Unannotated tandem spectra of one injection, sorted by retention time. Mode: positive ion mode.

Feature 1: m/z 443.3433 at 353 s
• 108.0907(110)
• 109.0985(109)
• 121.0987(91)
• 123.0410(84)
• 135.1173(123)
• 137.0968(89)
• 147.1136(138)
• 149.0945(140)
• 163.1463(144)
• 164.1512(116)
• 165.0907(1000)
• 166.0933(119)
• 175.1458(113)
• 189.1265(167)
• 189.1608(139)
• 201.1623(90)
• 205.1206(136)
• 213.1653(97)
• 227.1832(93)
• 249.1850(174)
• 425.3403(90)
• 443.3497(241)

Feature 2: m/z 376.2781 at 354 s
• 107.0470(62)
• 123.0428(1000)
• 124.0470(83)
• 131.0482(31)
• 137.0587(49)
• 145.0646(44)
• 147.0781(38)
• 149.0588(168)
• 163.0741(176)
• 285.1842(35)
• 303.1957(103)

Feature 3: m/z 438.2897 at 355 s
• 155.0101(51)
• 266.2838(1000)
• 267.2877(188)
• 284.2960(206)
• 364.2632(44)
• 420.2867(40)

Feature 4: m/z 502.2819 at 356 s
• 93.0723(105)
• 126.0846(108)
• 135.1200(91)
• 137.0952(113)
• 159.0915(97)
• 181.0785(126)
• 189.1656(129)
• 195.0014(271)
• 202.0659(100)
• 252.2699(104)
• 337.2722(1000)
• 338.2737(145)
• 339.2923(481)
• 340.2882(143)
• 415.3216(108)
• 441.2361(222)
• 459.2458(940)
• 460.2535(331)
• 475.2223(102)
• 499.3733(553)
• 500.2886(110)
• 500.3520(569)

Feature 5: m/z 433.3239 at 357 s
• 119.0851(156)
• 123.0796(139)
• 133.1005(342)
• 145.0602(134)
• 145.0972(153)
• 147.1146(274)
• 159.1150(238)
• 161.1365(480)
• 163.1466(148)
• 175.1445(326)
• 187.1476(159)
• 189.1628(410)
• 201.1653(155)
• 255.2101(355)
• 271.2100(213)
• 273.2204(762)
• 283.2395(542)
• 289.2158(1000)
• 290.2187(183)
• 302.2539(174)
• 397.3060(164)
• 415.3233(161)

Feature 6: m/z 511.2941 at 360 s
• 98.9827(128)
• 109.1002(68)
• 121.1004(69)
• 135.1153(70)
• 155.0087(135)
• 173.0210(83)
• 247.2419(31)
• 339.2898(1000)
• 340.2934(204)
• 341.2977(39)

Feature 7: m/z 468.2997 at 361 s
• 98.9827(211)
• 105.0692(95)
• 109.0983(158)
• 133.0988(111)
• 149.0952(444)
• 149.1285(128)
• 155.0098(523)
• 161.1332(127)
• 175.1460(134)
• 177.1617(92)
• 187.1464(105)
• 189.1264(472)
• 189.1610(147)
• 201.1600(123)
• 203.1727(107)
• 205.1583(271)
• 207.1713(118)
• 215.1806(101)
• 233.1925(110)
• 296.2955(208)
• 327.2879(1000)
• 328.2966(284)

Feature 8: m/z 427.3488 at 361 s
• 107.0855(183)
• 109.0995(405)
• 121.1003(370)
• 133.0991(287)
• 145.1014(205)
• 147.1160(348)
• 149.0956(1000)
• 149.1328(357)
• 159.1167(318)
• 161.1308(516)
• 173.1335(265)
• 175.1103(181)
• 175.1481(459)
• 177.1636(293)
• 187.1453(343)
• 189.1279(392)
• 189.1638(383)
• 193.1566(188)
• 201.1633(656)
• 203.1788(186)
• 205.1572(288)
• 215.1818(220)

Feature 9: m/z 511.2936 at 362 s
• 95.0825(37)
• 98.9831(121)
• 109.1008(51)
• 155.0097(149)
• 173.0194(66)
• 265.2547(35)
• 339.2888(1000)
• 340.2941(242)

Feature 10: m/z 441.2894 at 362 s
• 95.0831(336)
• 105.0691(380)
• 107.0828(583)
• 133.1006(432)
• 149.0948(712)
• 149.1337(655)
• 159.1180(485)
• 161.1308(439)
• 165.0903(1000)
• 173.1337(465)
• 175.1467(513)
• 187.1449(664)
• 189.1651(505)
• 199.1504(373)
• 201.1637(579)
• 213.1676(373)
• 219.1741(411)
• 241.2000(391)
• 266.2846(393)
• 367.2971(636)
• 423.2935(360)
• 425.3433(611)

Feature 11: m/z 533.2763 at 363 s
• 95.0854(32)
• 111.0775(35)
• 125.0937(37)
• 138.1395(32)
• 143.0905(40)
• 176.9926(537)
• 195.0030(1000)
• 196.0064(31)
• 209.1363(39)
• 269.0394(197)
• 305.2208(32)
• 339.2887(474)
• 340.2902(60)
• 379.2786(107)
• 441.2438(115)
• 442.2380(82)
• 459.2513(113)
• 475.2107(57)
• 515.2793(58)
• 531.2546(44)
• 531.3301(35)
• 531.3651(37)

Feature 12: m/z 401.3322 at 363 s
• 107.0805(86)
• 109.0988(70)
• 115.9637(87)
• 131.0847(62)
• 133.0936(62)
• 137.0617(69)
• 145.1010(93)
• 149.0950(1000)
• 149.1334(70)
• 150.0978(172)
• 151.0734(64)
• 159.1149(118)
• 161.1312(115)
• 177.0932(72)
• 189.1269(134)
• 199.1540(69)
• 203.1428(94)
• 240.2673(67)
• 253.1989(68)
• 309.2533(92)
• 383.3388(77)
• 384.2983(57)

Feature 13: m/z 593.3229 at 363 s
• 180.1013(502)
• 181.1049(53)
• 299.1375(118)
• 300.1414(40)
• 301.1544(1000)
• 302.1585(189)
• 308.1248(147)
• 466.2340(54)

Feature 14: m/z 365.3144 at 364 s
• 145.0988(120)
• 155.0853(266)
• 156.0895(117)
• 169.1002(315)
• 170.1096(400)
• 171.1167(404)
• 182.1048(174)
• 183.1152(220)
• 184.1243(376)
• 196.1235(271)
• 197.1303(248)
• 210.1373(118)
• 211.1473(1000)
• 237.1648(154)
• 252.1863(384)
• 253.1934(138)
• 283.2408(505)
• 297.2565(225)
• 309.2555(190)
• 322.3120(224)
• 323.2714(149)
• 365.3192(138)

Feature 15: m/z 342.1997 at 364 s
• 98.0902(57)
• 103.0551(63)
• 110.1063(32)
• 112.0753(84)
• 131.0479(216)
• 135.0433(1000)
• 136.0470(58)
• 138.0891(82)
• 145.0645(34)
• 149.0564(46)
• 150.0912(38)
• 157.0632(85)
• 161.0614(49)
• 171.1216(44)
• 185.0473(39)
• 185.0962(42)
• 192.1787(47)
• 199.1150(95)
• 220.1685(49)
• 220.2080(32)
• 229.1261(80)
• 322.2708(48)

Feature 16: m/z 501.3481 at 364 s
• 104.1085(28)
• 109.1012(34)
• 136.1059(33)
• 145.0994(34)
• 165.0895(39)
• 180.1015(47)
• 187.1511(36)
• 201.1608(30)
• 219.2141(22)
• 243.1343(28)
• 255.1881(81)
• 327.1842(22)
• 339.2275(29)
• 433.2251(24)
• 459.1708(22)
• 469.3658(104)
• 476.2120(23)
• 478.2173(22)
• 485.3060(31)
• 499.3754(552)
• 501.3551(1000)

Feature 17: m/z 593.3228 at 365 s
• 180.1013(416)
• 181.1043(46)
• 301.1547(1000)
• 302.1575(186)
• 308.1263(60)

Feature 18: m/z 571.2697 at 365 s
• 112.0745(293)
• 135.0432(126)
• 166.0852(131)
• 166.1230(122)
• 192.1024(589)
• 201.0541(581)
• 223.0755(104)
• 225.0553(288)
• 251.0695(216)
• 255.0663(148)
• 310.1440(530)
• 319.0966(208)
• 336.1598(363)
• 338.1386(446)
• 339.1411(124)
• 345.1132(244)
• 373.1078(589)
• 401.1024(233)
• 458.1987(282)
• 459.2022(127)
• 486.1925(1000)
• 487.1989(364)

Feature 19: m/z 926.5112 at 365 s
• 143.1175(166)
• 171.1119(130)
• 183.1484(117)
• 203.1411(109)
• 211.1422(113)
• 260.1591(122)
• 274.0862(217)
• 339.2889(108)
• 343.1401(227)
• 359.2329(125)
• 371.1375(740)
• 372.1371(128)
• 395.2642(117)
• 456.2301(299)
• 484.2231(1000)
• 485.2263(318)
• 491.2770(199)
• 569.3224(124)
• 597.3066(530)
• 598.3149(201)
• 668.3467(304)
• 739.3893(158)

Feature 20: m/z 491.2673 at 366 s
• 95.0837(132)
• 98.9828(146)
• 107.0857(89)
• 116.0702(270)
• 125.0005(62)
• 137.0013(81)
• 137.1340(60)
• 147.1182(60)
• 155.0113(231)
• 156.0475(521)
• 165.0923(299)
• 176.9901(188)
• 189.1596(130)
• 195.0048(506)
• 201.1674(64)
• 202.0528(1000)
• 217.1953(59)
• 219.0802(207)
• 251.0305(668)
• 339.2835(193)
• 399.2271(98)
• 489.3464(84)

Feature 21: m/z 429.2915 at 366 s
• 107.0836(172)
• 109.1021(178)
• 121.0674(212)
• 135.0809(233)
• 145.1037(175)
• 147.1165(290)
• 149.0950(638)
• 165.1297(253)
• 171.1151(183)
• 185.1322(450)
• 187.1478(324)
• 189.1256(259)
• 197.1287(174)
• 229.1595(536)
• 267.1710(348)
• 285.1855(290)
• 297.2188(268)
• 315.2335(260)
• 316.2347(159)
• 393.2791(513)
• 411.2885(1000)
• 412.2947(375)

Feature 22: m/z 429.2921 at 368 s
• 107.0844(140)
• 121.0632(151)
• 145.0994(196)
• 163.1119(154)
• 165.1262(143)
• 173.0973(192)
• 181.1231(231)
• 183.1180(151)
• 185.1307(207)
• 203.1421(158)
• 211.1491(183)
• 229.1596(320)
• 243.1738(138)
• 267.1747(524)
• 285.1867(283)
• 295.2028(137)
• 297.2187(220)
• 315.2334(267)
• 393.2801(437)
• 394.2844(144)
• 411.2895(1000)
• 412.2926(211)

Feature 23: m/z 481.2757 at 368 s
• 95.0828(83)
• 98.9825(176)
• 104.1065(77)
• 124.9970(53)
• 149.0951(124)
• 155.0096(486)
• 163.1122(51)
• 165.0910(1000)
• 166.0938(205)
• 175.1151(52)
• 177.0897(113)
• 184.0715(127)
• 185.0738(70)
• 189.1266(52)
• 191.1048(57)
• 203.0876(56)
• 203.1090(157)
• 205.1214(280)
• 206.1277(74)
• 219.1381(53)
• 231.1367(62)
• 425.3358(60)

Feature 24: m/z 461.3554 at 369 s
• 109.0994(75)
• 121.0991(55)
• 123.0771(59)
• 123.1157(67)
• 149.0954(131)
• 151.0758(78)
• 165.0902(1000)
• 166.0630(58)
• 166.0977(138)
• 175.1439(57)
• 177.0888(59)
• 181.0837(62)
• 187.1507(61)
• 189.1276(59)
• 191.1046(113)
• 203.1079(83)
• 203.1828(92)
• 204.1125(58)
• 205.1226(204)
• 217.1268(74)
• 231.1383(66)
• 443.3600(59)

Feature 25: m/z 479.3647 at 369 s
• 95.0837(42)
• 98.9841(53)
• 109.0987(53)
• 124.9980(46)
• 149.0979(85)
• 155.0100(93)
• 163.1104(48)
• 165.0907(1000)
• 166.0941(171)
• 175.1107(38)
• 177.0920(93)
• 179.1062(39)
• 189.0899(50)
• 191.1054(104)
• 203.1069(109)
• 205.1206(263)
• 206.1212(44)
• 217.1253(40)
• 219.1364(52)
• 229.1224(46)
• 231.1367(79)
• 425.3474(64)

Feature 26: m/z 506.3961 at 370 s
• 104.1058(1000)
• 105.1086(56)
• 132.1009(333)

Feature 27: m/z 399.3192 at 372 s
• 95.0856(64)
• 109.0642(60)
• 109.0985(45)
• 115.9595(37)
• 116.9721(52)
• 123.0795(35)
• 133.9664(44)
• 137.0587(1000)
• 138.0616(46)
• 149.0980(34)
• 151.0733(60)
• 163.0744(126)
• 171.1127(39)
• 177.0898(381)
• 178.0945(47)
• 183.1151(35)
• 189.0910(49)
• 191.1052(228)
• 192.1106(42)
• 205.1194(39)
• 229.9220(43)
• 285.9494(43)

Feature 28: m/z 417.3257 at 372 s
• 95.0830(68)
• 105.0712(60)
• 109.0648(97)
• 123.1160(62)
• 137.0344(83)
• 137.0594(1000)
• 138.0621(90)
• 149.0953(120)
• 151.0758(106)
• 152.0776(57)
• 159.1113(56)
• 161.1321(74)
• 163.0742(185)
• 163.1441(79)
• 165.0922(71)
• 173.0981(63)
• 177.0911(693)
• 178.0940(65)
• 187.1497(80)
• 191.1040(393)
• 215.1802(64)
• 219.1800(71)

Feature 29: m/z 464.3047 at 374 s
• 95.0842(61)
• 136.0743(73)
• 149.0952(284)
• 150.1028(55)
• 151.0760(89)
• 155.0109(158)
• 165.0542(90)
• 175.1111(72)
• 175.1474(59)
• 189.1249(173)
• 191.1042(50)
• 205.1225(89)
• 292.2617(91)
• 292.2995(1000)
• 293.3032(250)
• 310.3108(215)
• 311.3053(54)
• 327.2914(81)
• 390.2734(96)
• 446.2914(50)
• 462.3154(55)
• 464.3095(56)

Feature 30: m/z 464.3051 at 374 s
• 84.0814(47)
• 109.0981(39)
• 110.1025(56)
• 123.0400(44)
• 123.1145(43)
• 136.0738(137)
• 149.0951(141)
• 151.0746(109)
• 155.0131(52)
• 165.0558(86)
• 165.0892(104)
• 175.1118(42)
• 182.0769(53)
• 189.1298(154)
• 203.1411(51)
• 292.2991(1000)
• 293.3039(241)
• 310.3122(213)
• 311.3204(45)
• 390.2771(54)
• 446.3026(63)
• 464.3086(58)

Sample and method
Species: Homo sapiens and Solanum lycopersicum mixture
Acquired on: maXis
Sample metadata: material: mixture of human serum (NIST SRM 1950), human fecal extracts and tomato seedling extract; extract: 70/30 methanol/water, SPE Oasis HLB; serum percent: 0
Dataset: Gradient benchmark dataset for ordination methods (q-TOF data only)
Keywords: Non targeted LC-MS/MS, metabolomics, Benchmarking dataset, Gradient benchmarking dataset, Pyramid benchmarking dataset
